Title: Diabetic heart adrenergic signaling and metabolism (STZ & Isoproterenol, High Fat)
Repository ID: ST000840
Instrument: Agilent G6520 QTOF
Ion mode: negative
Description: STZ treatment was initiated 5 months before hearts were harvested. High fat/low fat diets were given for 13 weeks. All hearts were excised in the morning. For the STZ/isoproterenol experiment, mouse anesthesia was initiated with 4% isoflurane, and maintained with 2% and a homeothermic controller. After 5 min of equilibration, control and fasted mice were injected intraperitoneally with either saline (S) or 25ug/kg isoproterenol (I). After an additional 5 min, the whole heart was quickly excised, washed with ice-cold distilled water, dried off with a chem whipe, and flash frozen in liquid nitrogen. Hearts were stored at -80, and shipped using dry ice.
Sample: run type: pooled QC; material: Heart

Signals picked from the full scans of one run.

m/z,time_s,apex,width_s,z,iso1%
794.526,1969,1.2e4,161,1,51
738.481,1990,7.8e3,105,-,-
747.490,2006,3.9e4,98,-,-
746.487,2010,8.1e4,97,-,-
765.500,2013,8.1e3,92,-,-
651.453,2030,5.2e3,82,1,44
280.224,2031,7.2e3,91,-,-
871.559,2033,8.8e3,181,-,-
279.221,2034,3.2e4,95,-,-
773.506,2036,2.4e4,73,-,-
772.503,2040,4.9e4,71,-,-
870.556,2053,1.6e4,203,-,-
714.484,2055,7.9e3,52,1,47
776.506,2060,9.0e3,56,-,-
740.498,2060,7.7e3,53,1,54
